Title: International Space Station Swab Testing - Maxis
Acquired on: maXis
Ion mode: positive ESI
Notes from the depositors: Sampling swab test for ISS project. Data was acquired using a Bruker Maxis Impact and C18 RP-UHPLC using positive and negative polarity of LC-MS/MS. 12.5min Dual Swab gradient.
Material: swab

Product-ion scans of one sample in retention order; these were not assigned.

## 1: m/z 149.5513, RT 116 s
peaks = {77.041: 0.14, 95.050: 0.14, 105.035: 1.00, 105.071: 0.06}

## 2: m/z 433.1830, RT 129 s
peaks = {223.095: 0.26, 225.109: 0.10, 226.112: 0.03, 233.079: 1.00, 234.085: 0.15}

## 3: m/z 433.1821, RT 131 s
peaks = {215.059: 0.03, 223.095: 0.23, 224.097: 0.05, 225.108: 0.11, 233.078: 1.00, 234.081: 0.10, 257.070: 0.03}

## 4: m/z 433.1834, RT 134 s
peaks = {223.094: 0.28, 224.096: 0.03, 225.110: 0.11, 233.078: 1.00, 234.081: 0.10, 235.081: 0.04, 239.059: 0.04, 257.069: 0.05}

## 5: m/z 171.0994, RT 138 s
peaks = {68.999: 0.25, 81.036: 0.08, 84.963: 0.08, 88.954: 0.07, 90.903: 0.19, 98.035: 0.07, 99.005: 0.07, 110.039: 0.08, 111.009: 1.00, 112.011: 0.08, 126.032: 0.27, 127.033: 0.11, 141.054: 0.22, 151.046: 0.08}

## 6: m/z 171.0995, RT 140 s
peaks = {69.000: 0.30, 84.958: 0.08, 94.039: 0.07, 99.003: 0.06, 108.021: 0.13, 109.028: 0.10, 110.036: 0.11, 111.008: 1.00, 112.011: 0.14, 126.030: 0.26, 139.038: 0.07, 141.055: 0.25, 151.047: 0.10, 171.100: 0.10}

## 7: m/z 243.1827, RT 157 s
peaks = {79.054: 0.07, 81.071: 0.17, 84.082: 0.08, 95.051: 0.24, 95.085: 0.07, 102.092: 1.00, 123.117: 0.42, 128.108: 0.10, 135.080: 0.09, 149.061: 0.07, 149.095: 0.12, 153.091: 0.07, 181.053: 0.12, 241.140: 0.14}

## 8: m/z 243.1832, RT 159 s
peaks = {81.070: 0.17, 84.082: 0.12, 95.051: 0.16, 102.092: 1.00, 109.062: 0.07, 111.079: 0.07, 123.117: 0.48, 128.108: 0.10, 135.081: 0.10, 137.096: 0.08, 181.051: 0.26, 201.045: 0.07, 217.076: 0.12, 225.043: 0.08}

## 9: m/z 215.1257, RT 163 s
peaks = {91.054: 0.06, 105.035: 0.14, 105.071: 0.05, 107.049: 0.04, 109.103: 0.05, 123.079: 0.06, 133.017: 0.06, 135.082: 0.08, 145.065: 0.05, 151.037: 0.04, 153.093: 0.04, 160.990: 0.05, 167.073: 0.11, 215.124: 1.00}

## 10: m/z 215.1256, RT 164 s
peaks = {84.961: 0.12, 91.057: 0.10, 105.069: 0.08, 109.067: 0.05, 111.081: 0.07, 123.045: 0.06, 123.082: 0.12, 127.105: 0.06, 151.075: 0.21, 153.092: 0.05, 155.086: 0.07, 160.990: 0.06, 163.044: 0.07, 215.125: 1.00}

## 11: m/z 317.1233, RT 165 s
peaks = {102.092: 0.10, 105.034: 0.47, 149.060: 1.00, 166.064: 0.07, 167.070: 0.14, 170.058: 0.06, 178.062: 0.14, 179.036: 0.05, 182.058: 0.23, 194.057: 0.23, 195.064: 0.06, 197.081: 0.19, 208.075: 0.05, 209.081: 0.06}

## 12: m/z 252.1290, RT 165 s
peaks = {79.056: 0.48, 131.085: 0.39, 134.061: 0.65, 138.060: 0.46, 149.058: 0.65, 165.094: 0.50, 175.039: 0.38, 189.084: 0.42, 191.067: 0.36, 191.156: 0.52, 219.148: 0.77, 234.147: 0.68, 237.157: 0.97, 252.129: 1.00}

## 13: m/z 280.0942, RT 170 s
peaks = {92.050: 0.25, 95.061: 0.05, 108.045: 0.60, 109.048: 0.04, 122.072: 0.10, 124.088: 1.00, 125.090: 0.08, 156.012: 0.49, 157.015: 0.04, 186.033: 0.35, 204.044: 0.56, 205.046: 0.05, 213.114: 0.21, 214.117: 0.04}

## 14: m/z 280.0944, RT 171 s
peaks = {92.051: 0.29, 93.056: 0.04, 95.061: 0.05, 108.045: 0.63, 109.048: 0.04, 122.072: 0.09, 124.088: 1.00, 125.090: 0.07, 156.012: 0.45, 157.014: 0.04, 186.034: 0.33, 204.044: 0.49, 205.046: 0.04, 213.114: 0.20}

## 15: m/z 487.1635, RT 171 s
peaks = {209.079: 0.35, 210.082: 0.06, 301.073: 1.00, 302.075: 0.16, 303.070: 0.05}

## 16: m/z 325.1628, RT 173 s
peaks = {93.070: 0.04, 105.034: 0.07, 159.067: 0.04, 199.006: 0.04, 217.076: 0.05, 245.072: 0.05, 247.078: 0.04, 263.138: 0.04, 267.120: 0.04, 305.137: 0.04, 307.150: 0.40, 308.153: 0.06, 323.146: 0.41, 325.164: 1.00}

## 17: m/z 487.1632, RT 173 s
peaks = {193.086: 0.05, 209.080: 0.28, 211.094: 0.14, 225.044: 0.05, 243.052: 0.05, 245.068: 0.05, 261.067: 0.09, 279.122: 0.05, 281.132: 0.06, 283.115: 0.06, 283.149: 0.06, 301.073: 1.00, 302.077: 0.13, 303.072: 0.06}

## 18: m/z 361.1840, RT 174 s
peaks = {105.036: 0.37, 106.038: 0.11, 123.080: 0.08, 146.117: 0.07, 159.064: 0.13, 163.076: 0.40, 220.119: 0.09, 225.043: 0.07, 227.061: 0.08, 245.072: 0.10, 303.142: 1.00, 304.147: 0.22, 317.031: 0.08, 361.184: 0.27}

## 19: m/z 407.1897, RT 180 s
peaks = {163.076: 0.07, 193.158: 0.04, 215.059: 0.07, 233.074: 0.12, 235.092: 0.05, 239.063: 0.06, 239.125: 0.05, 251.124: 0.06, 267.054: 0.04, 349.184: 0.22, 350.192: 0.05, 351.186: 0.04, 405.204: 0.04, 407.189: 1.00}

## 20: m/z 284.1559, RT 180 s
peaks = {98.979: 0.05, 109.065: 0.08, 123.083: 0.05, 131.086: 0.05, 145.104: 0.08, 149.097: 0.08, 165.092: 0.08, 197.050: 0.06, 205.128: 0.06, 247.131: 0.08, 265.142: 1.00, 266.145: 0.20, 282.140: 0.12, 284.153: 0.22}

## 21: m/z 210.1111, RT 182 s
peaks = {77.039: 0.07, 79.056: 0.11, 93.070: 0.08, 95.050: 0.07, 105.034: 1.00, 105.071: 0.19, 106.036: 0.14, 109.065: 0.10, 119.086: 0.07, 123.081: 0.09, 149.061: 0.56, 150.062: 0.08, 151.077: 0.09, 166.125: 0.09}

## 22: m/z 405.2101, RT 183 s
peaks = {149.060: 0.06, 163.043: 0.04, 163.074: 0.07, 215.058: 0.03, 217.074: 0.05, 225.111: 0.05, 233.077: 0.05, 261.090: 0.04, 285.098: 0.04, 299.088: 0.03, 347.168: 1.00, 348.174: 0.20, 349.180: 0.03, 405.211: 0.50}

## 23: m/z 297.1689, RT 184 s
peaks = {131.049: 0.09, 135.082: 0.07, 143.094: 0.07, 149.060: 0.10, 157.065: 0.07, 159.080: 0.09, 163.076: 0.07, 173.098: 0.06, 187.073: 0.06, 261.163: 0.10, 279.159: 0.08, 295.117: 0.07, 295.150: 0.09, 297.168: 1.00}

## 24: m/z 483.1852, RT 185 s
peaks = {137.060: 0.16, 239.125: 0.16, 251.125: 0.19, 253.105: 0.33, 255.117: 0.06, 265.086: 0.10, 265.140: 0.13, 281.138: 0.10, 283.154: 0.19, 297.118: 0.07, 307.115: 0.07, 309.135: 0.07, 481.242: 0.07, 483.184: 1.00}

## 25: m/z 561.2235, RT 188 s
peaks = {167.071: 0.04, 213.044: 0.32, 214.046: 0.03, 231.055: 0.60, 232.059: 0.05, 249.065: 0.75, 250.069: 0.05, 271.117: 0.04, 283.151: 0.04, 311.150: 0.04, 387.134: 1.00, 388.137: 0.14, 389.145: 0.05, 405.144: 0.04}

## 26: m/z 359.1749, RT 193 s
peaks = {105.035: 0.34, 137.061: 0.13, 139.075: 0.11, 163.076: 0.53, 163.110: 0.13, 181.053: 0.19, 197.049: 0.23, 199.065: 0.58, 215.059: 0.27, 217.074: 1.00, 218.080: 0.12, 233.071: 0.36, 235.085: 0.70, 357.187: 0.12}

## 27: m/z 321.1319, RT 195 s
peaks = {121.065: 0.04, 141.092: 0.06, 161.095: 0.04, 181.051: 0.11, 186.093: 0.04, 197.013: 0.05, 199.067: 0.07, 207.138: 0.04, 217.073: 0.06, 223.062: 0.04, 302.180: 0.05, 303.122: 0.05, 305.135: 0.18, 321.132: 1.00}

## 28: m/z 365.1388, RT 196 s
peaks = {107.086: 0.62, 127.036: 0.68, 131.085: 0.64, 139.076: 0.65, 145.097: 0.78, 147.119: 0.78, 191.105: 0.90, 207.110: 0.58, 217.076: 0.75, 233.075: 1.00, 259.090: 0.59, 349.163: 0.81, 363.146: 0.82, 363.178: 0.86}

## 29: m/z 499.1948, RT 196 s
peaks = {151.040: 0.16, 181.051: 0.19, 185.079: 0.09, 255.119: 0.11, 261.116: 0.10, 265.107: 0.14, 265.134: 0.08, 267.157: 0.35, 275.088: 0.10, 281.139: 0.25, 287.087: 0.08, 291.121: 0.13, 496.249: 0.12, 499.195: 1.00}

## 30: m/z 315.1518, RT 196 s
peaks = {99.045: 0.04, 105.035: 0.29, 107.051: 0.06, 149.060: 1.00, 150.064: 0.06, 151.040: 0.08, 161.097: 0.04, 181.053: 0.03, 199.071: 0.04, 211.076: 0.38, 225.091: 0.07, 237.091: 0.08, 241.088: 0.04, 279.140: 0.08}
